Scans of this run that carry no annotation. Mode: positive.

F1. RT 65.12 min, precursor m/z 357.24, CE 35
m/z 112.8962|0.02; 200.9663|0.02; 209.1155|0.02; 227.2055|0.02; 283.2825|0.03; 315.2599|0.02; 321.1630|0.11; 325.3923|0.04; 329.0800|0.04; 339.2319|1.00

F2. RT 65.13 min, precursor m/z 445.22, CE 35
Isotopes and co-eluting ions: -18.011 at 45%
m/z 142.9510|0.22; 250.9489|0.35; 297.2328|0.43; 301.1041|0.30; 303.3769|0.27; 309.1542|0.35; 317.1493|0.39; 332.7692|0.25; 354.2018|0.35; 384.1832|0.22; 399.0068|1.00; 409.3336|0.34; 426.1751|0.36; 427.2899|0.88

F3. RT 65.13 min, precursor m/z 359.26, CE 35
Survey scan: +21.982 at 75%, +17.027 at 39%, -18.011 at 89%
m/z 232.9301|0.03; 260.8216|0.06; 269.2978|0.09; 270.1020|0.05; 293.1490|0.06; 311.1714|0.05; 312.1048|0.03; 313.3199|0.08; 323.2144|0.16; 329.8913|0.05; 331.1065|0.02; 341.2638|1.00; 342.0717|0.08

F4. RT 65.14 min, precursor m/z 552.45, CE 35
m/z 282.0543|0.13; 353.7864|0.31; 380.1127|0.24; 431.4127|0.30; 495.3591|0.15; 506.4180|0.52; 508.0770|0.72; 508.8043|0.14; 517.1893|0.12; 521.3913|0.23; 534.2925|0.48; 535.1035|1.00; 543.3985|0.37; 544.4436|0.28

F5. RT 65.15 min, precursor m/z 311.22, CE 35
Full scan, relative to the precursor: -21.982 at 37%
m/z 169.1164|0.03; 172.8885|0.02; 181.1042|0.02; 185.2157|0.03; 189.2423|0.03; 195.0272|0.03; 221.1357|0.03; 253.2701|0.03; 257.2179|0.04; 269.1970|0.03; 269.9471|0.03; 275.1610|0.11; 283.1943|0.12; 293.2952|1.00

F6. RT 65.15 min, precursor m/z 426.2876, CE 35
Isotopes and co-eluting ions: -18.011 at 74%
m/z 168.9977|0.04; 229.2151|0.06; 231.2143|0.03; 239.1068|0.15; 256.1445|0.04; 274.2328|0.06; 302.2245|0.22; 315.3652|0.06; 318.8686|0.16; 326.1865|0.08; 336.1268|0.44; 377.1543|0.08; 384.8918|0.31; 408.2280|1.00

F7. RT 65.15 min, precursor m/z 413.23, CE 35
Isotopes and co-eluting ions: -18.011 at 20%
m/z 243.1410|0.15; 249.2663|0.09; 293.0781|0.08; 299.2807|0.09; 301.2178|0.10; 311.2310|0.08; 322.8030|0.08; 325.2176|0.18; 339.3065|0.11; 341.0838|0.12; 353.2273|0.19; 371.6934|0.08; 377.1140|0.11; 395.2985|1.00

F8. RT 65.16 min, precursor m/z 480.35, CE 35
m/z 342.4167|0.04; 444.4422|0.18; 462.4044|1.00; 468.0399|0.03

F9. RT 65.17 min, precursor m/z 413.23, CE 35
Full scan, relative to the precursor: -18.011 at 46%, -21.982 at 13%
m/z 241.2315|0.09; 255.2319|0.10; 263.2344|0.08; 269.2860|0.08; 283.1515|0.11; 297.3482|0.12; 301.1810|0.10; 311.2956|0.18; 325.3178|0.17; 327.2521|0.14; 339.9617|0.10; 367.2063|0.13; 377.3745|0.21; 395.2520|1.00

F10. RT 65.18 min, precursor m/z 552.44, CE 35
m/z 181.1770|0.46; 372.3937|0.69; 503.3106|0.26; 506.3589|0.17; 534.5319|0.36; 549.5751|1.00

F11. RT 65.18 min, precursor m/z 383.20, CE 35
m/z 210.8531|0.16; 239.2070|0.09; 267.1262|0.41; 281.2849|0.11; 293.0384|0.10; 295.1531|0.12; 302.0140|0.11; 309.1266|0.13; 337.1783|0.25; 347.0813|0.10; 350.2233|0.09; 361.7609|0.12; 364.2787|0.20; 365.3221|1.00

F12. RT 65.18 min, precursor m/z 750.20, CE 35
m/z 412.7944|0.22; 454.2874|0.53; 456.0571|0.19; 515.3898|0.75; 520.3117|0.30; 546.5378|0.12; 570.3903|0.30; 592.2034|0.73; 600.1819|0.17; 703.1626|1.00; 704.2800|0.17; 714.2193|0.86; 732.6054|0.99; 741.6614|0.62

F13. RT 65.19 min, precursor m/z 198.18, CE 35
m/z 78.9695|0.32; 83.0070|0.77; 86.0085|0.15; 93.0610|0.38; 95.0248|0.44; 96.9687|0.71; 99.9996|0.32; 107.0420|0.30; 111.0210|0.38; 121.0198|0.59; 151.9573|0.15; 163.1251|0.39; 168.0973|0.17; 180.0823|1.00

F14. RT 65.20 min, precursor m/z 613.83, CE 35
m/z 383.2503|0.10; 395.0801|0.07; 493.0839|0.19; 516.9678|0.09; 520.5633|0.20; 523.6957|0.32; 524.8879|0.15; 569.3351|0.36; 577.0854|0.31; 579.4985|0.16; 595.1768|1.00; 595.9763|0.08; 597.8903|0.11; 601.8820|0.32

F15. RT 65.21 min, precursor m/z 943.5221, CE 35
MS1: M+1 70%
m/z 586.6476|0.34; 772.4023|0.17; 822.0176|0.15; 889.4013|0.74; 897.5159|0.74; 900.4891|0.15; 903.8958|1.00; 906.9695|0.53; 926.2994|0.49

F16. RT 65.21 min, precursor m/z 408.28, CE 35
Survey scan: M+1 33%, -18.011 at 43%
m/z 169.2112|0.08; 212.1256|0.16; 245.9996|0.08; 271.1082|0.07; 300.9686|0.11; 318.1826|0.12; 320.2650|0.08; 323.3250|0.10; 359.1623|0.09; 362.1553|0.14; 363.3770|0.14; 367.0098|0.19; 390.2838|1.00; 391.2424|0.47

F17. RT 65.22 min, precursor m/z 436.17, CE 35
m/z 148.9122|0.03; 270.0914|0.09; 358.1975|0.02; 390.1012|0.02; 400.2642|0.09; 401.2474|0.02; 418.2975|1.00; 419.3583|0.02

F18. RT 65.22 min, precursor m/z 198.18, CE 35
m/z 80.9682|0.14; 82.8979|0.19; 95.0266|0.12; 96.9614|0.34; 100.0240|0.12; 106.8813|0.27; 110.9507|0.27; 120.9032|0.23; 124.8754|0.32; 128.0394|0.21; 135.1129|0.28; 138.1689|0.12; 168.1721|0.18; 179.9436|1.00

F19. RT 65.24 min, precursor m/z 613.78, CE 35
m/z 433.4236|0.43; 477.5003|0.11; 527.2099|1.00; 578.0917|0.30; 585.5810|0.38

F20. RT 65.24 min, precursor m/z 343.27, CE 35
m/z 209.1034|0.02; 252.8083|0.02; 269.2007|0.03; 289.0956|0.04; 325.2645|1.00; 326.3024|0.03

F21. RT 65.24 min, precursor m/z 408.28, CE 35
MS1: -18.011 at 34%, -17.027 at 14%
m/z 155.1404|0.22; 174.1096|0.09; 228.0184|0.07; 265.1233|0.13; 319.9266|0.14; 334.7696|0.07; 336.9919|0.10; 348.1994|0.16; 349.1946|0.16; 355.4355|0.10; 364.1885|0.07; 376.8105|0.13; 390.1761|1.00; 391.2616|0.62

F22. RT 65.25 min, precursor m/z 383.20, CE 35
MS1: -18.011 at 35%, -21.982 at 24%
m/z 225.1664|0.06; 228.0385|0.10; 229.2824|0.09; 253.3150|0.08; 281.1143|0.12; 283.2212|0.07; 294.8195|0.07; 309.2010|0.09; 322.7879|0.09; 325.1560|0.10; 337.2782|0.09; 341.6882|0.07; 365.3155|1.00; 373.4000|0.08

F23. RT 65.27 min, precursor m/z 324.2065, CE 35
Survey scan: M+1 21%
m/z 211.9900|0.03; 268.1361|1.00; 306.1989|0.07

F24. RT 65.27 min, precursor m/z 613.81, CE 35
m/z 299.1317|0.31; 338.3538|0.30; 418.0574|0.24; 425.4175|0.48; 464.0771|0.25; 466.4339|0.36; 514.4680|0.24; 539.2173|0.35; 540.4646|0.70; 559.3877|0.25; 572.3651|0.35; 577.5800|0.23; 595.3560|1.00; 596.2416|0.91

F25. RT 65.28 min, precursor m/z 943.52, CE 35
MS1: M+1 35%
m/z 371.3441|0.77; 561.3904|0.24; 563.4313|0.33; 598.9400|0.13; 643.0644|0.11; 763.0228|0.39; 827.2121|1.00; 883.4333|0.21; 885.9041|0.36; 916.7314|1.00; 926.8090|0.27

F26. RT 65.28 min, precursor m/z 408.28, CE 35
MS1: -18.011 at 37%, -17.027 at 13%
m/z 151.0090|0.07; 239.2046|0.06; 288.9168|0.13; 298.9949|0.05; 310.9548|0.06; 315.1817|0.06; 327.3101|0.26; 337.0772|0.07; 348.1955|0.20; 349.1027|0.15; 358.9514|0.13; 390.2056|1.00; 391.3150|0.38; 399.1191|0.17

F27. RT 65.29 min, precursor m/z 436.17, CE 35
m/z 270.2194|0.08; 284.2723|0.02; 369.2939|0.03; 400.1985|0.07; 418.2326|1.00

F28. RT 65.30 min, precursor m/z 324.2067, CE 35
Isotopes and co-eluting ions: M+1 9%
m/z 211.9754|0.04; 268.1025|1.00; 306.2539|0.06

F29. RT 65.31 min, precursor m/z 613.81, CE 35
m/z 167.0259|0.19; 297.1425|0.15; 317.0574|0.14; 335.0580|0.09; 364.1859|0.15; 458.0515|0.29; 506.9426|0.47; 569.4454|1.00; 582.5601|0.47; 595.5428|0.81; 596.5609|0.34

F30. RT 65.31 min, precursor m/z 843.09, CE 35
m/z 450.2016|0.19; 552.2040|0.33; 589.4182|0.90; 609.6071|0.14; 660.9036|0.55; 662.7220|0.10; 681.3427|0.22; 686.1491|0.93; 741.2993|0.27; 806.5377|1.00; 824.5106|0.15; 825.7737|0.11

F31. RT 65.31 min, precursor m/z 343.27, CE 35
m/z 289.1598|0.03; 307.1898|0.06; 325.2363|1.00

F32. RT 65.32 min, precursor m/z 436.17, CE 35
m/z 270.1340|0.08; 284.0286|0.02; 400.0658|0.05; 418.2435|1.00

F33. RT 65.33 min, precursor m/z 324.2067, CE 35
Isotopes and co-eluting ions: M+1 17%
m/z 212.1331|0.04; 268.2140|1.00; 306.2014|0.08

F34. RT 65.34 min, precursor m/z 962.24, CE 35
m/z 386.5573|0.56; 458.4777|0.29; 703.7247|1.00; 799.7455|0.70

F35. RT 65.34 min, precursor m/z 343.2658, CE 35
m/z 211.0280|0.03; 270.8611|0.03; 288.9657|0.02; 307.1624|0.04; 325.2297|1.00; 326.0275|0.04

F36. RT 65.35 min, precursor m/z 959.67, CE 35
m/z 779.3939|1.00

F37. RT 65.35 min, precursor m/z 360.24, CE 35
m/z 162.9344|0.09; 179.1963|0.06; 180.0256|0.19; 189.0785|0.12; 221.2201|0.23; 237.0086|0.08; 288.8745|0.05; 291.0914|0.06; 311.1932|0.12; 324.9429|1.00; 341.7301|0.09; 342.3405|0.65; 343.1593|0.32; 345.2796|0.09

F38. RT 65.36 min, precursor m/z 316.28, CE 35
m/z 225.8798|0.11; 232.9013|0.07; 243.2246|0.04; 245.2866|0.04; 257.0462|0.05; 267.2345|0.04; 271.1143|0.04; 280.2682|0.47; 281.2182|0.05; 285.1315|0.19; 288.1171|0.08; 298.3223|1.00; 299.1274|0.17; 302.1433|0.99

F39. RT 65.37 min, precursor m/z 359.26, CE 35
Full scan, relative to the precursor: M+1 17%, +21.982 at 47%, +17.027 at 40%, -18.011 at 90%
m/z 152.9961|0.02; 197.1087|0.06; 200.0708|0.05; 200.8548|0.03; 211.1572|0.03; 247.2997|0.03; 263.0899|0.02; 265.1007|0.03; 269.0255|0.07; 271.2449|0.11; 313.1582|0.04; 323.3603|0.27; 341.2234|1.00; 342.2005|0.03

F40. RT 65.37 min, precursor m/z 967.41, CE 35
m/z 507.2182|0.20; 536.3821|0.31; 605.5840|0.18; 624.7739|0.69; 764.1162|0.30; 859.7864|1.00; 884.9772|0.58; 949.0651|0.55

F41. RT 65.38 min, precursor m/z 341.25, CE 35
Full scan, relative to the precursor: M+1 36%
m/z 168.9420|0.03; 197.0338|0.03; 199.0662|0.03; 211.1852|0.05; 247.1884|0.07; 253.1941|0.04; 281.3395|0.03; 283.0953|0.03; 295.1340|0.04; 299.0407|0.02; 305.1007|0.04; 318.7445|0.02; 323.3287|1.00; 332.9525|0.03

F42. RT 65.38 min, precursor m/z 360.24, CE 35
m/z 214.9012|0.14; 237.2396|0.15; 265.0991|0.13; 269.8323|0.17; 289.0041|0.50; 293.1985|0.23; 307.0858|0.15; 311.0829|0.18; 324.8945|1.00; 328.9921|0.27; 330.8544|0.18; 332.2615|0.14; 342.3142|0.72; 343.1797|0.13

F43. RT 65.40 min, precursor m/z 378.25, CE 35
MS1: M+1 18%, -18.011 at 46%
m/z 130.8392|0.14; 141.1783|0.13; 155.0121|0.14; 175.0233|0.11; 199.1094|0.13; 284.9564|0.13; 288.2133|0.26; 290.9347|0.13; 329.0876|0.10; 342.8715|0.54; 350.2620|0.11; 360.1080|1.00; 361.1032|0.77; 362.7055|0.19

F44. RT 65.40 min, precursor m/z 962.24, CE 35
m/z 662.2216|0.15; 670.6489|1.00; 722.0004|0.40; 770.7193|0.59; 929.7916|0.41; 943.4810|0.86

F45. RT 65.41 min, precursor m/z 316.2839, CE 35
m/z 164.9811|0.09; 219.2532|0.03; 239.2159|0.05; 257.1985|0.07; 267.1930|0.05; 270.2346|0.04; 271.1877|0.03; 272.1017|0.03; 274.1251|0.05; 280.2576|0.55; 285.2288|0.26; 298.3052|1.00; 299.1024|0.13; 302.2027|0.87

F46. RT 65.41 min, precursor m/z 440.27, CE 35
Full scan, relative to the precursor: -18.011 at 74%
m/z 135.0179|0.20; 147.1295|0.35; 177.0065|0.09; 178.1504|0.30; 251.2523|0.08; 263.1024|0.87; 278.9243|0.23; 286.8947|0.18; 353.3626|0.45; 357.2889|0.11; 380.0501|0.10; 394.4137|0.31; 405.2096|0.11; 422.2298|1.00

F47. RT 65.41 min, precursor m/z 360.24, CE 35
m/z 148.9430|0.16; 179.9876|0.08; 193.1014|0.08; 218.9402|0.07; 247.2481|0.09; 288.9226|0.14; 311.1919|0.23; 315.1136|0.08; 324.1371|0.20; 324.9615|1.00; 328.6990|0.11; 342.2380|0.95; 343.1229|0.31; 351.2882|0.16

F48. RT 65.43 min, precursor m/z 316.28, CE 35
m/z 135.0789|0.08; 139.0849|0.04; 226.2086|0.04; 257.0118|0.04; 267.1150|0.03; 271.1398|0.03; 280.3149|0.74; 281.1333|0.07; 285.1403|0.14; 288.1776|0.04; 298.2468|1.00; 299.1592|0.14; 302.1294|0.62

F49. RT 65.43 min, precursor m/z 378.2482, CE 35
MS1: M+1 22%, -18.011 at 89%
m/z 122.9774|0.35; 145.1199|0.09; 156.8325|0.31; 159.1808|0.19; 161.0724|0.43; 164.9852|0.24; 167.0328|0.20; 183.2371|0.10; 229.0997|0.31; 254.9113|0.31; 276.1388|0.16; 293.3672|0.32; 360.3529|1.00; 364.1959|0.14

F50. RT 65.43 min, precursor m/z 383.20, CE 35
m/z 207.0626|0.11; 225.1158|0.09; 227.9649|0.13; 267.0499|0.08; 269.2128|0.12; 278.9430|0.10; 283.2502|0.11; 293.1641|0.09; 295.2845|0.29; 323.3310|0.14; 325.3629|0.12; 341.7888|0.25; 364.3510|0.14; 365.3234|1.00

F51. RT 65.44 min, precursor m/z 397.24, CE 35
m/z 253.2380|0.03; 307.0762|0.05; 325.3623|0.03; 337.1395|0.07; 339.3096|0.06; 343.2479|0.02; 353.3683|0.05; 361.0927|0.03; 365.2761|0.02; 379.2953|1.00; 380.3248|0.02

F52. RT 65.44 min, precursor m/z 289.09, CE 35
m/z 126.9051|0.17; 191.1371|0.06; 211.2053|0.08; 214.0017|0.10; 215.1211|0.41; 222.8580|0.06; 235.2410|0.12; 241.0245|0.05; 243.2188|0.07; 253.1786|0.07; 270.2643|1.00; 271.1767|0.69; 272.2379|0.08; 280.2030|0.34

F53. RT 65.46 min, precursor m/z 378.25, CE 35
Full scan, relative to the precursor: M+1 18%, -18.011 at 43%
m/z 137.0365|0.07; 141.0331|0.07; 155.1289|0.07; 169.0565|0.07; 179.0306|0.12; 295.2538|0.09; 329.0074|0.13; 334.2959|0.09; 336.8082|0.10; 342.3453|0.38; 343.1946|0.28; 360.2667|1.00; 361.1953|0.50; 368.8076|0.07

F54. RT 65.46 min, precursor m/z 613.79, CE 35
m/z 496.7100|0.42; 515.1242|0.74; 526.2421|0.90; 577.2692|0.42; 595.3451|1.00; 596.8718|0.21; 600.1517|0.76

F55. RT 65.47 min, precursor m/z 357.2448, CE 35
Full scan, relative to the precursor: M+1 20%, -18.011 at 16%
m/z 276.9653|0.02; 289.0718|0.02; 339.2127|1.00; 349.0443|0.02

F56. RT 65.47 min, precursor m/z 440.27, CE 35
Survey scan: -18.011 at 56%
m/z 168.9976|0.15; 203.1046|0.15; 210.8577|0.13; 215.2285|0.14; 217.8999|0.22; 346.4187|0.24; 362.1939|0.20; 380.2038|0.21; 396.1320|0.13; 397.4238|0.18; 404.0175|0.64; 404.8925|0.14; 422.1762|1.00; 423.2810|0.27

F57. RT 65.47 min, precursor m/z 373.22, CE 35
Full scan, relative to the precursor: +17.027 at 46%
m/z 180.8985|0.04; 228.9417|0.04; 262.2856|0.03; 271.2815|0.02; 282.2676|0.09; 310.2870|0.06; 319.1882|0.03; 332.3023|0.04; 334.9765|0.03; 337.3463|0.19; 338.8221|0.04; 345.0961|0.07; 355.2322|1.00; 356.1886|0.03

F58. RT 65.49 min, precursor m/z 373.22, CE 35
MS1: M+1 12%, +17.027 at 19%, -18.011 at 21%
m/z 116.0889|0.06; 224.7976|0.08; 238.9817|0.03; 275.1807|0.07; 280.9513|0.02; 285.0579|0.06; 303.1040|0.03; 305.3555|0.07; 311.8857|0.04; 331.1308|0.03; 347.2141|0.09; 355.2828|1.00

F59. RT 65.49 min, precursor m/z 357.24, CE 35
m/z 195.9049|0.03; 245.3002|0.12; 266.2190|0.05; 267.2971|0.09; 269.3361|0.03; 296.9989|0.02; 311.2094|0.10; 321.3693|0.16; 339.3539|1.00; 347.7643|0.04

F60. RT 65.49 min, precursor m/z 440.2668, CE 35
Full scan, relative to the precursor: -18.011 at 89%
m/z 263.1396|0.29; 271.2612|0.23; 274.8567|0.12; 350.1904|0.13; 368.9834|0.12; 373.1819|0.21; 381.4397|0.15; 387.0258|0.14; 391.0011|0.16; 404.3375|0.16; 405.0565|0.17; 421.4336|0.29; 422.2244|1.00; 422.9074|0.30

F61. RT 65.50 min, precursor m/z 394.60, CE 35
m/z 277.3445|0.04; 278.2896|0.05; 290.2866|0.08; 292.6999|0.03; 304.3058|0.03; 323.3528|0.03; 341.3671|0.03; 345.2604|0.03; 351.2605|0.03; 358.1853|0.04; 364.0951|0.04; 365.1313|0.05; 376.2454|0.46; 377.3709|1.00

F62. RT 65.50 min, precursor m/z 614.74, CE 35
m/z 206.2178|0.22; 434.2949|0.24; 443.1113|0.62; 443.8051|0.40; 448.9319|0.40; 461.3649|0.26; 463.1351|0.33; 491.2025|0.24; 494.4802|0.26; 554.9088|0.51; 570.5740|0.28; 579.2047|0.53; 596.2302|1.00; 597.4200|0.31

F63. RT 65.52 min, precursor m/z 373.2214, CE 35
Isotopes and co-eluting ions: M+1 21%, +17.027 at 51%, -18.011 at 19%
m/z 201.2086|0.03; 283.3347|0.03; 299.0483|0.04; 311.2811|0.02; 323.2731|0.04; 327.3045|0.05; 337.2931|0.12; 355.1375|1.00

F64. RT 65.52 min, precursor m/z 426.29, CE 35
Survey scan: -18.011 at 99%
m/z 135.0278|0.09; 255.0921|0.09; 296.3578|0.19; 314.1997|0.09; 317.3854|0.14; 319.6838|0.12; 326.2010|0.09; 342.1060|0.16; 380.1105|0.28; 390.2005|0.13; 394.9973|0.10; 408.0993|1.00; 409.1968|0.25; 409.9550|0.17

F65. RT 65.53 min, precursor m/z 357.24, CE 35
m/z 160.9158|0.02; 245.2145|0.03; 263.1632|0.02; 321.1910|0.08; 339.1921|1.00; 339.9103|0.02

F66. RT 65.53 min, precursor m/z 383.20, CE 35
m/z 193.1948|0.13; 224.9255|0.12; 238.0874|0.10; 253.1431|0.19; 269.2734|0.09; 277.2751|0.10; 283.2102|0.13; 293.0919|0.18; 295.2249|0.13; 341.6882|0.09; 347.1923|0.13; 363.7583|0.11; 364.3769|0.12; 365.3111|1.00

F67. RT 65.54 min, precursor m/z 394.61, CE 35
m/z 281.2077|0.02; 290.3423|0.03; 291.1081|0.02; 320.7620|0.03; 323.2484|0.04; 324.1212|0.04; 336.3605|0.03; 348.3863|0.08; 349.1391|0.03; 351.3425|0.04; 353.0509|0.06; 363.2603|0.05; 376.2492|0.71; 377.3846|1.00

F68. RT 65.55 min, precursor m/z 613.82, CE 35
m/z 311.0966|0.14; 385.1024|0.16; 432.1730|0.18; 443.1376|0.26; 444.1649|0.16; 452.2882|0.30; 465.4224|0.19; 482.1187|0.20; 508.4224|0.39; 512.5751|0.25; 523.2151|0.31; 567.7106|0.24; 595.2039|1.00; 604.1022|0.20

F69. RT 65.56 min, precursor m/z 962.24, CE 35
m/z 311.8743|0.12; 400.6847|0.22; 468.1027|0.28; 549.2623|0.15; 787.8054|0.41; 821.5943|1.00; 866.0023|0.49; 926.3368|0.27; 944.1694|0.34

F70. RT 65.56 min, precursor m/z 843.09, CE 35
m/z 282.1852|0.11; 307.2053|0.09; 490.2808|0.18; 512.3545|0.12; 516.3079|0.05; 543.4983|0.10; 690.0458|0.06; 798.0939|0.05; 807.2016|0.14; 816.3323|1.00; 824.3196|0.08

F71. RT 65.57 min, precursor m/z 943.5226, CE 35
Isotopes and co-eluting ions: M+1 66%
m/z 599.3024|1.00; 763.8027|0.32; 782.2206|0.44; 846.4290|0.42

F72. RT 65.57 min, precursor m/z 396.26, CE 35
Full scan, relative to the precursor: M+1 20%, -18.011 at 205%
m/z 162.0756|0.04; 187.9879|0.03; 305.9105|0.06; 324.0831|0.03; 328.1646|0.04; 336.2469|0.03; 340.2335|0.04; 352.2988|0.07; 355.0583|0.07; 360.1677|0.06; 367.9375|0.04; 378.2917|1.00; 379.3484|0.09; 387.1849|0.04

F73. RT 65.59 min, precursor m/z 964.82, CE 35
m/z 445.1204|0.36; 673.9455|0.48; 761.9360|0.37; 840.4788|1.00

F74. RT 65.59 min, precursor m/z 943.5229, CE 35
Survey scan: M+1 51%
m/z 442.1379|0.11; 497.2260|0.24; 815.9648|0.20; 880.5158|0.21; 881.9474|0.89; 898.2847|0.24; 900.7870|0.34; 913.2892|0.19; 926.5275|1.00; 933.7548|0.72

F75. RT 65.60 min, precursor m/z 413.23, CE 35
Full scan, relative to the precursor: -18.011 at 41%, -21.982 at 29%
m/z 257.3028|0.09; 269.2177|0.08; 271.3380|0.11; 283.1475|0.13; 291.1597|0.08; 301.1751|0.09; 311.1588|0.09; 319.3055|0.09; 323.1599|0.10; 325.2764|0.22; 339.2807|0.21; 353.1018|0.08; 377.3194|0.18; 395.2999|1.00

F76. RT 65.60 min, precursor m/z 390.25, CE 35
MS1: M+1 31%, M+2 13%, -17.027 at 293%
m/z 141.0932|0.17; 177.0518|0.11; 201.2125|0.15; 221.1530|0.15; 241.0725|0.06; 267.2621|0.06; 322.8995|0.09; 341.3387|1.00; 345.9296|0.22; 355.2027|0.94; 371.3299|0.06; 372.4424|0.46; 373.1629|0.77; 375.3957|0.08

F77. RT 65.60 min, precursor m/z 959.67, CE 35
m/z 277.0716|1.00; 631.4600|0.26; 924.3036|0.21; 941.3343|0.31

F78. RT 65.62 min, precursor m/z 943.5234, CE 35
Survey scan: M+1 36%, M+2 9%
m/z 349.0649|0.08; 387.1588|0.24; 407.1468|0.25; 526.3639|0.30; 811.6548|0.32; 881.6321|1.00; 884.8755|0.25; 892.4568|0.36; 913.9866|0.38; 916.6581|0.41; 926.4163|0.54

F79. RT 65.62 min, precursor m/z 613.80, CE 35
m/z 236.8655|0.28; 264.0667|0.27; 286.9348|0.32; 311.1834|1.00; 314.9866|0.40; 338.0499|0.19; 368.9690|0.20; 373.9075|0.18; 414.1662|0.23; 491.3947|0.18; 493.5333|0.55; 595.4370|0.41; 596.1227|0.24; 598.2895|0.23

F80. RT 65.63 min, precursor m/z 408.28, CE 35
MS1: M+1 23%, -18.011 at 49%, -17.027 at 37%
m/z 221.0788|0.08; 281.1552|0.12; 317.8527|0.07; 320.0991|0.09; 346.3571|0.20; 348.3775|0.41; 349.2800|0.18; 358.2099|0.06; 362.1887|0.11; 373.1692|0.07; 390.2030|1.00; 391.3026|0.51; 393.1728|0.08; 398.8476|0.11

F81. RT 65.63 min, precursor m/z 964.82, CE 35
m/z 393.0608|0.08; 426.2763|0.20; 506.9744|0.12; 507.5756|0.27; 608.2064|0.29; 679.2383|1.00; 718.2540|0.29; 947.1418|0.30

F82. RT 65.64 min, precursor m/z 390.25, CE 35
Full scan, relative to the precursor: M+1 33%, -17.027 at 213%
m/z 210.2489|0.12; 213.2203|0.10; 228.1029|0.12; 239.0769|0.13; 245.1426|0.11; 247.2616|0.09; 288.1834|0.08; 298.0825|0.14; 330.0818|0.10; 341.3324|0.78; 355.3357|0.59; 372.0390|0.36; 373.0500|1.00; 375.3333|0.07

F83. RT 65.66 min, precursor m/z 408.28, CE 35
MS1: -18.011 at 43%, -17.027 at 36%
m/z 175.1330|0.05; 196.1030|0.05; 201.2141|0.06; 261.2452|0.06; 263.2256|0.09; 318.2884|0.06; 328.1993|0.07; 348.2142|0.17; 349.1220|0.06; 362.2776|0.06; 372.1429|0.06; 380.3324|0.08; 390.1440|1.00; 391.1828|0.13

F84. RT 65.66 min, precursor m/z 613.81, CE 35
m/z 409.3195|0.19; 497.1873|0.13; 497.7950|0.21; 523.4150|0.44; 539.4080|0.21; 540.6635|0.14; 554.4747|0.27; 574.5626|0.22; 578.4089|0.37; 579.0922|0.16; 584.7558|0.11; 586.6135|0.24; 595.5614|0.46; 596.5634|1.00

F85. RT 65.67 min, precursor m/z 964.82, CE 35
m/z 395.5740|0.12; 525.3027|0.25; 884.8732|1.00

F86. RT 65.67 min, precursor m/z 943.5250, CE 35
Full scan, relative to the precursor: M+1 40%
m/z 511.8110|0.40; 574.0967|0.30; 846.5534|0.13; 854.3967|0.11; 882.4310|0.68; 900.2299|1.00

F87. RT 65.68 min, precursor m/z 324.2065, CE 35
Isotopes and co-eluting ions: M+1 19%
m/z 212.1004|0.02; 268.1548|1.00

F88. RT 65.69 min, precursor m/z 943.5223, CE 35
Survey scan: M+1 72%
m/z 673.3914|0.77; 763.2625|1.00; 834.9734|1.00

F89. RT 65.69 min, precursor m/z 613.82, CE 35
m/z 442.0947|0.73; 453.4692|0.49; 469.3906|0.38; 481.2339|0.24; 488.1272|0.30; 515.6552|0.42; 558.3414|0.45; 581.4774|1.00; 584.0717|0.78; 596.6346|0.25

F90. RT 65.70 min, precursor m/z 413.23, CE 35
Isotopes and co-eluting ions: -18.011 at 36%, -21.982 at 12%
m/z 225.2192|0.08; 239.0950|0.10; 241.0963|0.08; 271.2611|0.13; 281.1614|0.10; 297.0948|0.09; 301.2188|0.08; 323.1331|0.27; 325.0277|0.08; 327.3041|0.09; 339.1316|0.28; 341.2835|0.16; 377.4432|0.14; 395.1919|1.00

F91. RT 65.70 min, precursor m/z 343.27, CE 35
m/z 307.1732|0.05; 325.2339|1.00

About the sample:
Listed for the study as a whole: food metagenome, blank sample
MS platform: LTQ-FT (Thermo Fisher Scientific)
This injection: food: Honey; organism: food metagenome
Project: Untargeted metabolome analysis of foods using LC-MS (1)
